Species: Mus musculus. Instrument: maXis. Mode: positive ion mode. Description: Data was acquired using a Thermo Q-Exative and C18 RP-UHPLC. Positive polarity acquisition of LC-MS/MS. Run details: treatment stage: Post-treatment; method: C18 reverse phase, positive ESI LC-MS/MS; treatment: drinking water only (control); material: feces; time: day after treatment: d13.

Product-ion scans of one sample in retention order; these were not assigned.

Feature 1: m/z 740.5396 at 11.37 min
117.0973 | 5; 351.2415 | 3; 373.2554 | 5; 375.2534 | 4; 409.2862 | 2; 429.3021 | 3; 431.3029 | 4; 431.8104 | 3; 438.3089 | 2; 438.8029 | 3; 447.3127 | 5; 467.3299 | 2; 467.8372 | 3; 489.8468 | 2; 496.3513 | 3; 518.3678 | 3; 518.8712 | 2; 621.4468 | 5; 679.4925 | 4; 725.7579 | 2; 737.5262 | 2; 740.5398 | 100

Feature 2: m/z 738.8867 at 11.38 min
115.0815 | 65; 157.1099 | 55; 157.1288 | 52; 179.1257 | 77; 373.2559 | 67; 373.7569 | 65; 389.2665 | 65; 409.2829 | 85; 431.8061 | 58; 438.3040 | 52; 438.8055 | 51; 447.3138 | 70; 460.3173 | 54; 489.3472 | 100; 491.3376 | 55; 496.8461 | 88; 525.3738 | 53; 525.8758 | 52; 605.4335 | 60; 607.4310 | 83; 680.4957 | 57; 736.5077 | 64

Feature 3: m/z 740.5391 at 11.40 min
99.0833 | 3; 117.0954 | 3; 375.2607 | 3; 389.2746 | 3; 409.2857 | 3; 431.2987 | 4; 431.8013 | 3; 460.3227 | 4; 460.8130 | 2; 489.3407 | 2; 489.8469 | 3; 496.3501 | 3; 518.3718 | 2; 518.8663 | 3; 525.3757 | 2; 547.3826 | 4; 554.3887 | 2; 605.4274 | 3; 665.4736 | 3; 679.4950 | 3; 737.5339 | 4; 740.5401 | 100

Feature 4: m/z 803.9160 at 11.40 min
115.0820 | 9; 157.1076 | 8; 172.1273 | 8; 386.2619 | 14; 408.2831 | 8; 429.1914 | 9; 505.3699 | 8; 511.3659 | 12; 526.3708 | 11; 526.4503 | 9; 612.4553 | 9; 681.4869 | 8; 706.5171 | 13; 706.5559 | 9; 725.1758 | 10; 740.5515 | 11; 754.8707 | 10; 755.2086 | 11; 755.5563 | 19; 756.5790 | 8; 793.0959 | 9; 803.9163 | 100

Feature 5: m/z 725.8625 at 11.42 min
117.0951 | 3; 175.1437 | 4; 186.1312 | 3; 313.2116 | 5; 351.2342 | 4; 389.2690 | 4; 409.2826 | 7; 409.7826 | 4; 438.3060 | 8; 438.8086 | 3; 447.3116 | 6; 467.3287 | 4; 496.3498 | 5; 505.3541 | 3; 525.3706 | 7; 554.3957 | 3; 554.8937 | 3; 563.4033 | 4; 621.4427 | 4; 679.4922 | 3; 706.5112 | 3; 725.8639 | 100

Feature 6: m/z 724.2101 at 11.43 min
117.0964 | 61; 186.1329 | 45; 351.2398 | 33; 371.2550 | 49; 380.2641 | 41; 380.7632 | 34; 409.2855 | 91; 438.3035 | 80; 438.8065 | 61; 447.3148 | 76; 467.3321 | 57; 467.8294 | 100; 496.3550 | 97; 496.8516 | 74; 505.3578 | 32; 525.3775 | 76; 525.8742 | 33; 554.3979 | 40; 563.4028 | 34; 621.4431 | 33; 679.4907 | 88; 721.1863 | 40

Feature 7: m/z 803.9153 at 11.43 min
108.0916 | 9; 117.0945 | 7; 175.1423 | 7; 331.2251 | 7; 372.2509 | 11; 374.3288 | 8; 381.2570 | 12; 409.2850 | 11; 409.7863 | 7; 468.3066 | 13; 468.3329 | 7; 495.3491 | 7; 497.3528 | 11; 545.3992 | 10; 561.4608 | 8; 605.0969 | 7; 671.5709 | 7; 725.5311 | 13; 725.8914 | 8; 726.1848 | 8; 755.5509 | 18; 803.9169 | 100

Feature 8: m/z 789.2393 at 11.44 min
99.0855 | 7; 328.2205 | 7; 330.2132 | 9; 389.2609 | 9; 405.2646 | 9; 417.7869 | 7; 446.2920 | 8; 447.3052 | 8; 475.3331 | 10; 489.8337 | 10; 492.3670 | 9; 496.3524 | 7; 504.8496 | 8; 533.8782 | 11; 621.4402 | 7; 679.4971 | 10; 740.2004 | 10; 740.5375 | 15; 740.8719 | 15; 741.2081 | 10; 741.5294 | 15; 789.2376 | 100

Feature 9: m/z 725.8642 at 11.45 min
108.0907 | 2; 175.1409 | 3; 186.1300 | 3; 244.1785 | 2; 351.2409 | 2; 380.2622 | 4; 389.2699 | 2; 409.2854 | 4; 438.3048 | 3; 438.8074 | 3; 447.3134 | 5; 466.3191 | 2; 467.3283 | 6; 467.8300 | 3; 496.3567 | 4; 505.3591 | 3; 524.3644 | 2; 554.3962 | 3; 563.3992 | 2; 621.4464 | 2; 679.4933 | 4; 725.8644 | 100

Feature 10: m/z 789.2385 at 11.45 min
102.1037 | 7; 331.2223 | 10; 395.2690 | 6; 405.2668 | 7; 419.2848 | 6; 460.3184 | 8; 467.3367 | 7; 475.8227 | 9; 496.3552 | 8; 504.3531 | 9; 504.8535 | 9; 554.3991 | 7; 562.3965 | 13; 576.9166 | 7; 583.4335 | 7; 725.5184 | 9; 725.6952 | 6; 740.1967 | 8; 740.5359 | 23; 740.8742 | 19; 741.2053 | 11; 789.2410 | 100

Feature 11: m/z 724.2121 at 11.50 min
117.0969 | 52; 233.1860 | 42; 313.2118 | 38; 371.2532 | 39; 380.2638 | 67; 389.2672 | 64; 409.2865 | 100; 438.3083 | 95; 438.8095 | 52; 447.3127 | 89; 448.3113 | 42; 467.3298 | 65; 467.8286 | 42; 496.3535 | 73; 496.8543 | 42; 505.3604 | 56; 525.3754 | 74; 525.8793 | 42; 554.8917 | 44; 563.4012 | 67; 621.4479 | 61; 679.4891 | 58

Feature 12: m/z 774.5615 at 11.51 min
147.1222 | 6; 233.1877 | 8; 313.2064 | 8; 395.2705 | 6; 402.7663 | 9; 409.2784 | 7; 420.2837 | 10; 525.3726 | 9; 535.3632 | 6; 589.9361 | 6; 593.4101 | 6; 725.5282 | 17; 725.8571 | 24; 725.9230 | 6; 726.1948 | 35; 726.5276 | 9; 726.8799 | 9; 727.2172 | 9; 737.0229 | 6; 754.8973 | 6; 769.4855 | 7; 774.5616 | 100

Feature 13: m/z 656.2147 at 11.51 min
145.1108 | 15; 202.1264 | 14; 210.1380 | 17; 373.2657 | 15; 384.1665 | 15; 396.2537 | 17; 416.2672 | 16; 424.7835 | 15; 453.8178 | 15; 467.3723 | 15; 490.3272 | 17; 491.3480 | 17; 512.3386 | 25; 517.3472 | 14; 519.3715 | 17; 554.9186 | 19; 562.8849 | 16; 576.8992 | 14; 583.3999 | 15; 606.4333 | 16; 653.9050 | 21; 656.2230 | 100

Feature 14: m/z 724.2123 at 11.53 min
117.0952 | 35; 175.1415 | 43; 233.1835 | 37; 351.2433 | 74; 380.2638 | 54; 389.2708 | 78; 409.2868 | 82; 409.7906 | 36; 438.3073 | 99; 438.8116 | 50; 447.3151 | 91; 467.3290 | 100; 467.8324 | 74; 496.3525 | 58; 496.8553 | 47; 505.3597 | 62; 525.3705 | 83; 554.3965 | 48; 563.4044 | 44; 621.4487 | 61; 622.4493 | 35; 679.4919 | 79

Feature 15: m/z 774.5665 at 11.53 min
295.2093 | 8; 331.2246 | 6; 409.2993 | 8; 424.2888 | 6; 438.3024 | 7; 453.3183 | 8; 453.8085 | 6; 467.3448 | 8; 482.3408 | 8; 496.3537 | 7; 497.3485 | 7; 511.8664 | 13; 539.3704 | 7; 554.4084 | 10; 569.3936 | 6; 709.4954 | 7; 725.5306 | 16; 725.8636 | 23; 726.1914 | 39; 726.5359 | 11; 726.8707 | 12; 774.5629 | 100

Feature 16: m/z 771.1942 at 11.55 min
362.2556 | 17; 409.2812 | 21; 409.7879 | 20; 419.2792 | 22; 424.7967 | 17; 447.3171 | 28; 448.3302 | 16; 452.8136 | 18; 453.3113 | 19; 467.3322 | 16; 482.3360 | 19; 482.8326 | 16; 496.3555 | 20; 505.3603 | 20; 511.3491 | 18; 511.8622 | 15; 714.4942 | 18; 725.5262 | 92; 725.8646 | 89; 726.1975 | 100; 726.5286 | 54; 726.8574 | 34

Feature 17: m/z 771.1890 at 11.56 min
115.0834 | 13; 197.1193 | 14; 366.2515 | 14; 380.2685 | 17; 389.2686 | 14; 424.2903 | 17; 431.9447 | 14; 438.3083 | 14; 447.3197 | 13; 477.3223 | 20; 482.3434 | 19; 511.3560 | 22; 525.3702 | 14; 547.3975 | 17; 569.4074 | 15; 679.4936 | 14; 725.5274 | 68; 725.8702 | 100; 726.2001 | 73; 726.5352 | 39; 726.8690 | 23; 727.1914 | 18

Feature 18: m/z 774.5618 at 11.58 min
115.0810 | 5; 117.0958 | 4; 172.1132 | 4; 233.1856 | 6; 366.7543 | 4; 402.2752 | 4; 419.2875 | 4; 482.3379 | 5; 491.3332 | 4; 516.3806 | 4; 540.8815 | 6; 569.4095 | 7; 621.4408 | 4; 628.4533 | 4; 721.0229 | 4; 725.5262 | 21; 725.8625 | 9; 726.1974 | 20; 726.5291 | 7; 727.2109 | 6; 737.5416 | 5; 774.5644 | 100

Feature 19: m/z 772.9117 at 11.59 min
351.7404 | 14; 366.2504 | 16; 409.2918 | 19; 409.7913 | 13; 419.2784 | 17; 424.2932 | 29; 424.7954 | 14; 438.3048 | 15; 453.3174 | 17; 489.3408 | 15; 510.3723 | 13; 511.3574 | 16; 540.3787 | 17; 554.4044 | 13; 564.3936 | 13; 569.8974 | 13; 583.9266 | 14; 725.5280 | 71; 725.8669 | 100; 726.1954 | 53; 726.5353 | 23; 738.5438 | 14

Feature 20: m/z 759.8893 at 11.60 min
87.0568 | 16; 115.0800 | 12; 206.1573 | 8; 217.0970 | 8; 344.2307 | 14; 351.7407 | 12; 373.7569 | 12; 402.3042 | 11; 409.3367 | 9; 409.8040 | 9; 438.3033 | 12; 448.3337 | 9; 460.3285 | 9; 466.7972 | 10; 489.3543 | 9; 496.8445 | 13; 496.8800 | 11; 525.3759 | 8; 547.8868 | 8; 554.3929 | 9; 576.9109 | 11; 759.8903 | 100

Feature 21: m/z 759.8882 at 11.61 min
89.0660 | 6; 237.1752 | 6; 373.2495 | 14; 375.2426 | 9; 389.2700 | 9; 402.7826 | 9; 430.2879 | 6; 431.2977 | 15; 431.8051 | 6; 447.3126 | 10; 460.3160 | 6; 467.8307 | 6; 495.8589 | 6; 518.3649 | 7; 603.4218 | 6; 603.9445 | 6; 612.4423 | 7; 662.0034 | 8; 679.4900 | 6; 737.5348 | 6; 738.0709 | 7; 759.8873 | 100

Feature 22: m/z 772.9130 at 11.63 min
244.1760 | 20; 303.1939 | 19; 366.2463 | 20; 371.2664 | 18; 373.2579 | 22; 380.2621 | 28; 389.2747 | 21; 424.7976 | 18; 431.3067 | 19; 438.3091 | 29; 453.8128 | 17; 466.3229 | 21; 482.3407 | 31; 482.8390 | 22; 496.3525 | 19; 612.9297 | 19; 679.4954 | 29; 725.5284 | 97; 725.8595 | 100; 726.2090 | 18; 726.5316 | 18; 737.5538 | 21

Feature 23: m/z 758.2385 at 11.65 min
117.0939 | 100; 159.1486 | 66; 186.1357 | 78; 313.2116 | 63; 373.2558 | 89; 375.2557 | 63; 380.2808 | 72; 402.2818 | 92; 409.2857 | 72; 434.2955 | 61; 467.3329 | 76; 489.3381 | 56; 489.8410 | 59; 505.3558 | 56; 518.3695 | 59; 525.3719 | 93; 547.8804 | 57; 549.3921 | 56; 563.4144 | 61; 576.4204 | 61; 692.4960 | 58; 754.5460 | 62

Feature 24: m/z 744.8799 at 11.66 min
87.0495 | 5; 99.0838 | 5; 186.1313 | 9; 256.0761 | 5; 313.2085 | 5; 380.2622 | 7; 387.2637 | 7; 438.3121 | 13; 467.3291 | 12; 468.3326 | 5; 487.3746 | 5; 525.8796 | 7; 574.9208 | 6; 583.4296 | 11; 612.4476 | 6; 679.4940 | 10; 725.5201 | 8; 725.8734 | 9; 726.1964 | 8; 737.5314 | 6; 742.2259 | 6; 744.8742 | 100

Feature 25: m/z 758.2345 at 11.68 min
179.1219 | 55; 243.1679 | 49; 299.2060 | 45; 351.2387 | 46; 402.2744 | 71; 409.2857 | 63; 431.2963 | 52; 438.3076 | 57; 438.8080 | 46; 467.3255 | 92; 489.3442 | 80; 490.3460 | 46; 496.3574 | 100; 518.8767 | 44; 547.3933 | 69; 547.8972 | 63; 549.3913 | 51; 554.4031 | 44; 563.4084 | 46; 576.9099 | 61; 679.4893 | 47; 755.2164 | 51

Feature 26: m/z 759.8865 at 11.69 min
117.0958 | 4; 175.1399 | 4; 186.1298 | 3; 233.1768 | 3; 237.1623 | 3; 389.2683 | 4; 402.2728 | 5; 402.7736 | 3; 409.2821 | 4; 437.3148 | 3; 438.3062 | 5; 438.8067 | 3; 447.3094 | 3; 460.3239 | 3; 467.8338 | 5; 489.3392 | 5; 518.3646 | 8; 518.8645 | 3; 525.3707 | 3; 525.8801 | 3; 554.3930 | 4; 759.8856 | 100

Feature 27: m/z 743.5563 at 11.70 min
186.1348 | 85; 380.2620 | 54; 389.2677 | 77; 409.2804 | 50; 438.3070 | 100; 447.3141 | 62; 458.3300 | 44; 467.3255 | 46; 467.8277 | 57; 496.3525 | 65; 525.3840 | 61; 554.8960 | 47; 563.4024 | 47; 564.3968 | 49; 621.4467 | 49; 680.4950 | 39; 737.5306 | 62; 740.2168 | 51; 740.2601 | 48; 740.5402 | 100; 741.1934 | 45; 741.7021 | 42

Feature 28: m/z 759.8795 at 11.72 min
117.0966 | 3; 186.1304 | 5; 215.1567 | 5; 329.2033 | 3; 380.2616 | 3; 380.7586 | 3; 402.2737 | 5; 409.2857 | 3; 431.8012 | 4; 433.2963 | 5; 438.3039 | 3; 460.3191 | 4; 460.8174 | 3; 467.3213 | 4; 467.8347 | 4; 505.3516 | 6; 518.3633 | 4; 549.3748 | 3; 607.4196 | 3; 665.4741 | 5; 679.4778 | 7; 759.8793 | 100

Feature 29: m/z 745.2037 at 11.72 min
157.1285 | 3; 331.2199 | 4; 380.2562 | 7; 380.7648 | 4; 389.2675 | 8; 438.2990 | 7; 447.3063 | 4; 448.3143 | 4; 467.3250 | 5; 467.8222 | 6; 496.3437 | 6; 497.3448 | 4; 505.3493 | 5; 525.3719 | 5; 554.8917 | 3; 563.3927 | 3; 583.4127 | 4; 583.9100 | 4; 612.4333 | 4; 621.4369 | 5; 680.4931 | 3; 745.2023 | 100

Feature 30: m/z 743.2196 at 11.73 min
331.2165 | 56; 351.2399 | 32; 351.7379 | 41; 371.2549 | 32; 380.2565 | 56; 380.7623 | 35; 389.2646 | 39; 409.2806 | 100; 409.7844 | 36; 438.3016 | 46; 438.8089 | 38; 447.3059 | 40; 467.3234 | 39; 496.3504 | 52; 496.8511 | 36; 505.3537 | 55; 525.3680 | 45; 583.4111 | 41; 621.4401 | 32; 737.5222 | 41; 740.5252 | 30; 740.8189 | 34

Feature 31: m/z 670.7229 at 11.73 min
172.1126 | 14; 180.1192 | 14; 264.2140 | 13; 275.1634 | 13; 309.1984 | 13; 331.1916 | 15; 352.2227 | 13; 381.2693 | 15; 432.2734 | 13; 438.2958 | 14; 440.2917 | 13; 475.8209 | 13; 476.3110 | 13; 484.6778 | 14; 518.6787 | 13; 592.3715 | 14; 599.9095 | 13; 627.9603 | 13; 656.4839 | 15; 667.8353 | 13; 668.4339 | 20; 670.7205 | 100

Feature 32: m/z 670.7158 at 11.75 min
117.0958 | 17; 188.1077 | 19; 221.1455 | 31; 239.0610 | 16; 273.1965 | 17; 313.2140 | 20; 323.0444 | 16; 335.2235 | 20; 361.2243 | 20; 410.7807 | 18; 450.3152 | 16; 453.3154 | 16; 497.3438 | 26; 518.3443 | 17; 540.8651 | 18; 569.3882 | 16; 576.3925 | 17; 614.4349 | 17; 627.4435 | 23; 655.9401 | 16; 668.4220 | 16; 670.7216 | 100

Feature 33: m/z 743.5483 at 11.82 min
117.0944 | 68; 186.1298 | 46; 313.2078 | 53; 351.7346 | 46; 380.2595 | 59; 389.2625 | 96; 409.2778 | 95; 438.3016 | 89; 438.7998 | 49; 447.3058 | 71; 467.3219 | 99; 467.8227 | 57; 496.3452 | 77; 496.8441 | 61; 505.3517 | 51; 525.3637 | 100; 525.8716 | 37; 554.3846 | 41; 563.3937 | 64; 583.4100 | 46; 679.4763 | 83; 737.5256 | 58

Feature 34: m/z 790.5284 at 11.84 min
143.0851 | 13; 152.0632 | 14; 201.1300 | 13; 351.2407 | 13; 366.2458 | 12; 389.2630 | 13; 424.2810 | 20; 447.3005 | 14; 453.3102 | 15; 453.8116 | 12; 460.3100 | 21; 477.3316 | 15; 495.3271 | 17; 540.8777 | 17; 657.6837 | 12; 721.8931 | 15; 744.8660 | 58; 745.2029 | 100; 745.5411 | 29; 745.8677 | 20; 746.5255 | 14; 767.5331 | 14

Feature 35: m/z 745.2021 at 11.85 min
117.0949 | 2; 331.2229 | 2; 380.2611 | 3; 389.2654 | 4; 409.2773 | 3; 438.3038 | 2; 438.8046 | 3; 447.3081 | 4; 467.3202 | 5; 467.8201 | 3; 496.3422 | 2; 496.8477 | 2; 505.3505 | 3; 525.3623 | 4; 525.8700 | 3; 554.3869 | 3; 554.8875 | 3; 563.3940 | 2; 621.4397 | 2; 679.4835 | 3; 737.5180 | 2; 745.2015 | 100

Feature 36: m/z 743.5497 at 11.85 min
117.0930 | 47; 186.1278 | 38; 351.2332 | 41; 380.2603 | 76; 389.2638 | 46; 409.2801 | 75; 409.7861 | 44; 438.3006 | 100; 438.8059 | 42; 438.8116 | 38; 447.3069 | 84; 467.3243 | 95; 496.3445 | 50; 496.8495 | 57; 505.3514 | 40; 525.3635 | 51; 525.8714 | 37; 554.8858 | 46; 563.3970 | 49; 621.4399 | 52; 679.4816 | 40; 737.5264 | 79

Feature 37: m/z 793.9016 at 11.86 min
157.1329 | 9; 172.1172 | 10; 197.1198 | 10; 248.1745 | 9; 263.1884 | 10; 351.7516 | 9; 395.2685 | 11; 419.2820 | 10; 487.3408 | 9; 496.3405 | 16; 540.8773 | 10; 554.8928 | 10; 599.4255 | 10; 721.5038 | 9; 737.5156 | 14; 744.8703 | 37; 745.2037 | 38; 745.5346 | 51; 745.8691 | 23; 746.5428 | 15; 779.9390 | 10; 793.9055 | 100

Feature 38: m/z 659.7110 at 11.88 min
81.0741 | 17; 90.9811 | 14; 179.1140 | 15; 195.1223 | 14; 338.2226 | 15; 344.2304 | 14; 387.9266 | 14; 409.2867 | 14; 410.2762 | 17; 435.9289 | 14; 461.3042 | 14; 467.8184 | 15; 496.3462 | 17; 525.3826 | 14; 541.9083 | 14; 552.0580 | 16; 554.3786 | 16; 570.8810 | 15; 584.8964 | 14; 656.2306 | 17; 658.0201 | 15; 659.7095 | 100

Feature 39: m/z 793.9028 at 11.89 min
157.1353 | 9; 186.1308 | 13; 299.1942 | 10; 371.2533 | 14; 375.2592 | 9; 395.2595 | 9; 416.2858 | 9; 453.8056 | 14; 505.3480 | 12; 519.3558 | 9; 544.1088 | 12; 598.4158 | 12; 627.4495 | 10; 685.4947 | 9; 740.6115 | 11; 744.8750 | 16; 745.1927 | 26; 745.5275 | 35; 745.8780 | 13; 746.1974 | 14; 751.2261 | 9; 793.9017 | 100

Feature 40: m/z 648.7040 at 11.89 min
99.0842 | 14; 115.0781 | 16; 117.0947 | 17; 276.1656 | 16; 295.1025 | 16; 313.2056 | 17; 351.2406 | 17; 375.2939 | 14; 400.2671 | 16; 405.2520 | 23; 409.2773 | 16; 435.2609 | 14; 461.3085 | 14; 475.3115 | 14; 496.3476 | 14; 497.3402 | 14; 512.3437 | 14; 533.3668 | 16; 548.3682 | 27; 548.8630 | 17; 563.3819 | 16; 648.7025 | 100

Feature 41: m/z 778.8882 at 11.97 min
115.0821 | 12; 157.1092 | 22; 186.1196 | 12; 206.1478 | 12; 292.2297 | 11; 344.2220 | 16; 360.7555 | 12; 395.6892 | 11; 422.2929 | 11; 438.2985 | 13; 460.3214 | 18; 460.8006 | 18; 505.2214 | 12; 563.3873 | 13; 728.5063 | 15; 729.0499 | 11; 741.3885 | 11; 743.5228 | 11; 763.2152 | 14; 767.5767 | 11; 774.0408 | 12; 778.8900 | 100

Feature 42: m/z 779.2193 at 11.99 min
99.0777 | 7; 173.1244 | 7; 175.1374 | 8; 179.1184 | 7; 299.1956 | 10; 331.2219 | 9; 335.7138 | 10; 373.2405 | 8; 402.2729 | 14; 402.8504 | 9; 431.2927 | 9; 433.2840 | 10; 447.3076 | 12; 489.3333 | 10; 496.3395 | 13; 525.8571 | 14; 547.3849 | 9; 548.3869 | 8; 576.4147 | 9; 679.4775 | 9; 759.8834 | 12; 779.2203 | 100

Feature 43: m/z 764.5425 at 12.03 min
157.1258 | 5; 233.1857 | 5; 380.2529 | 6; 389.2655 | 6; 409.2842 | 11; 409.7745 | 6; 438.2982 | 9; 438.8018 | 5; 467.3246 | 9; 468.3279 | 5; 496.3375 | 12; 505.3476 | 6; 525.3671 | 5; 525.8561 | 6; 554.3915 | 8; 679.4783 | 5; 744.8627 | 6; 745.1932 | 6; 745.5287 | 7; 745.8480 | 5; 759.1653 | 6; 764.5422 | 100

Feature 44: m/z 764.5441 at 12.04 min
273.1901 | 5; 313.2080 | 5; 331.2204 | 5; 380.2541 | 5; 380.7632 | 4; 408.2684 | 4; 409.2755 | 5; 409.7835 | 4; 410.2889 | 4; 438.2997 | 8; 447.2989 | 4; 448.3077 | 4; 496.3349 | 8; 516.9010 | 4; 525.3630 | 6; 554.3821 | 7; 612.4202 | 4; 621.4368 | 6; 679.4791 | 5; 737.5355 | 7; 745.2084 | 7; 764.5417 | 100

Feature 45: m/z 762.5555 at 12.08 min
157.1267 | 39; 186.1308 | 41; 371.2523 | 42; 380.2538 | 92; 380.7529 | 44; 389.2558 | 100; 409.2758 | 47; 438.2976 | 63; 447.3021 | 57; 448.3131 | 37; 467.3170 | 83; 496.3431 | 56; 505.3386 | 50; 525.3639 | 51; 525.8652 | 42; 554.3790 | 52; 554.8938 | 39; 563.3864 | 38; 612.4497 | 39; 621.4359 | 42; 679.4772 | 52; 737.5128 | 93

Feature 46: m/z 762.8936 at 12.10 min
186.1277 | 50; 197.1199 | 51; 371.2469 | 42; 409.2735 | 100; 409.7727 | 42; 438.2976 | 57; 438.8018 | 60; 447.2980 | 54; 467.3238 | 64; 467.8246 | 48; 496.3409 | 75; 496.8398 | 72; 497.3455 | 53; 505.3423 | 62; 525.3629 | 68; 583.4055 | 61; 621.4297 | 51; 670.4551 | 41; 679.4722 | 47; 680.4771 | 48; 737.5303 | 68; 738.5207 | 90

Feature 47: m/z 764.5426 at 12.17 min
267.1773 | 3; 380.2641 | 5; 389.2628 | 4; 390.2609 | 3; 409.2741 | 6; 409.7780 | 4; 438.2988 | 6; 438.7964 | 4; 447.3043 | 4; 448.2997 | 4; 467.3167 | 4; 467.8225 | 3; 496.3404 | 3; 503.3325 | 3; 505.3446 | 5; 525.3591 | 3; 554.3826 | 4; 563.3794 | 5; 612.4204 | 5; 679.4755 | 4; 737.5204 | 5; 764.5414 | 100

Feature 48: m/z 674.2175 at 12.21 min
151.0853 | 14; 158.9691 | 19; 309.1817 | 16; 349.2061 | 15; 357.2338 | 17; 423.6682 | 16; 424.7983 | 15; 425.2727 | 25; 437.2958 | 30; 445.9561 | 16; 458.3265 | 15; 467.3487 | 19; 482.3257 | 15; 482.8341 | 16; 487.6827 | 17; 518.8619 | 15; 525.8545 | 25; 570.3807 | 17; 599.3975 | 14; 606.4028 | 15; 663.1237 | 15; 674.2147 | 100

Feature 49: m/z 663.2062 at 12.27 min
223.0041 | 17; 366.2210 | 17; 381.2482 | 18; 386.2603 | 17; 389.2561 | 25; 417.2718 | 18; 431.2743 | 20; 438.3008 | 19; 438.8264 | 23; 446.7956 | 20; 461.8718 | 18; 503.3293 | 27; 510.8411 | 17; 526.8709 | 20; 554.3661 | 30; 554.8771 | 18; 605.8852 | 17; 607.8931 | 20; 612.5880 | 18; 628.4344 | 17; 659.7280 | 20; 663.2059 | 100

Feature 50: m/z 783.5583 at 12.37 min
117.0971 | 22; 124.0956 | 26; 186.1320 | 46; 197.1223 | 23; 228.8160 | 25; 241.7688 | 24; 281.6945 | 22; 302.7231 | 26; 380.7444 | 23; 409.2753 | 25; 438.2938 | 47; 438.8000 | 24; 445.2829 | 23; 458.8228 | 24; 467.3136 | 51; 496.8394 | 26; 525.8626 | 25; 554.3958 | 31; 574.8777 | 23; 612.9186 | 31; 764.5577 | 43; 783.5604 | 100

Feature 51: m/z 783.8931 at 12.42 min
100.0810 | 6; 115.0812 | 8; 175.1343 | 6; 351.2314 | 7; 371.2722 | 7; 380.7605 | 8; 400.2746 | 6; 438.2987 | 6; 447.2968 | 8; 466.3083 | 6; 468.3195 | 6; 496.3400 | 6; 496.8379 | 11; 516.3642 | 6; 554.3735 | 7; 593.3497 | 7; 612.9304 | 7; 613.9216 | 6; 717.7354 | 6; 727.4345 | 7; 764.8574 | 6; 783.8918 | 100

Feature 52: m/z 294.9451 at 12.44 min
81.8970 | 11; 92.0605 | 9; 115.9654 | 100; 117.9611 | 94; 119.9589 | 17; 125.9604 | 9; 135.9690 | 9; 136.9234 | 9; 144.0030 | 8; 145.0642 | 9; 149.1025 | 9; 158.0021 | 9; 158.0996 | 8; 158.9659 | 16; 168.9972 | 8; 171.0009 | 8; 172.0971 | 10; 196.1185 | 10; 211.9495 | 9; 229.9598 | 14; 241.1969 | 8; 249.9651 | 8

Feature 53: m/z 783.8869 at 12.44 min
215.1480 | 7; 273.2013 | 7; 379.2441 | 8; 400.2789 | 7; 409.2746 | 8; 410.2720 | 11; 438.2944 | 13; 438.7929 | 8; 467.3323 | 9; 467.8261 | 8; 496.3292 | 13; 496.8575 | 8; 525.3616 | 14; 583.9114 | 10; 603.9100 | 7; 621.4225 | 9; 632.4527 | 7; 713.2586 | 10; 738.5208 | 11; 749.0624 | 7; 764.2261 | 9; 783.8891 | 100

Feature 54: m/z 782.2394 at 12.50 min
186.1253 | 69; 228.8246 | 70; 313.2060 | 88; 351.2362 | 81; 372.2537 | 55; 400.7721 | 79; 409.2730 | 84; 409.7810 | 54; 429.3013 | 62; 438.3034 | 78; 438.7888 | 82; 447.3006 | 88; 467.3187 | 83; 496.3364 | 63; 525.3574 | 88; 554.3823 | 63; 583.3953 | 56; 611.9238 | 76; 612.4139 | 100; 641.4446 | 76; 679.4648 | 67; 700.4992 | 77

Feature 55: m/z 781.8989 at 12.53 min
115.0773 | 31; 117.0919 | 34; 157.1049 | 33; 186.1282 | 47; 273.1931 | 39; 371.2399 | 27; 380.2502 | 47; 409.2701 | 66; 438.2986 | 100; 438.8041 | 28; 467.3199 | 38; 467.8172 | 27; 495.3206 | 25; 496.3372 | 51; 496.8422 | 37; 505.3559 | 25; 554.3752 | 48; 554.8890 | 26; 563.3898 | 25; 669.4715 | 25; 679.5057 | 25; 737.5106 | 26

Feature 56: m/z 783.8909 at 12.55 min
117.0927 | 8; 273.6974 | 8; 380.2512 | 8; 380.7602 | 6; 438.2938 | 12; 458.8311 | 7; 467.3241 | 12; 496.3446 | 10; 505.3426 | 8; 525.3625 | 8; 525.8670 | 11; 554.3865 | 9; 563.3831 | 6; 583.4019 | 6; 612.4255 | 9; 613.4254 | 7; 621.4324 | 8; 642.4516 | 6; 670.4718 | 8; 679.4617 | 12; 777.3627 | 6; 783.8895 | 100

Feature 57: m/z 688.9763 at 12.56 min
133.0880 | 43; 294.1750 | 28; 374.2311 | 40; 395.2479 | 41; 416.2901 | 30; 426.9521 | 25; 445.9603 | 29; 446.8045 | 28; 473.9862 | 26; 485.0039 | 25; 490.3467 | 27; 498.3381 | 31; 504.3451 | 37; 534.1060 | 24; 542.0283 | 26; 552.0482 | 32; 577.3946 | 24; 583.9203 | 40; 618.8188 | 25; 627.4387 | 31; 685.7149 | 25; 688.9733 | 100

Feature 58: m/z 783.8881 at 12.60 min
175.1360 | 5; 186.1325 | 4; 313.1996 | 5; 351.2329 | 6; 380.2470 | 5; 389.2542 | 4; 409.2812 | 5; 438.3030 | 5; 438.7946 | 10; 447.2989 | 4; 458.8111 | 4; 467.3217 | 11; 496.3462 | 12; 525.3582 | 8; 525.8602 | 5; 554.3836 | 5; 554.8746 | 6; 563.3690 | 4; 612.9319 | 7; 614.3698 | 4; 777.5505 | 6; 783.8867 | 100

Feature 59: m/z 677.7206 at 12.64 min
208.9735 | 20; 282.7198 | 36; 315.1852 | 20; 328.2295 | 21; 372.2301 | 23; 374.7248 | 25; 380.2572 | 23; 386.9294 | 25; 403.2576 | 22; 438.7939 | 21; 496.3397 | 21; 518.0203 | 20; 525.8638 | 21; 577.9102 | 21; 612.9335 | 28; 629.4426 | 21; 640.3424 | 23; 649.4346 | 21; 673.4177 | 20; 673.5518 | 21; 674.2433 | 21; 677.7193 | 100

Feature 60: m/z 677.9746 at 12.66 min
115.0775 | 17; 157.1143 | 11; 172.1081 | 11; 186.1324 | 12; 247.8282 | 11; 323.2000 | 11; 352.2263 | 11; 353.2194 | 11; 380.7615 | 11; 381.2496 | 11; 409.2674 | 12; 411.2888 | 12; 473.1681 | 11; 490.3306 | 12; 503.3623 | 11; 527.3429 | 12; 547.3839 | 13; 576.9065 | 11; 664.4569 | 15; 664.9425 | 11; 674.4470 | 11; 677.9758 | 100
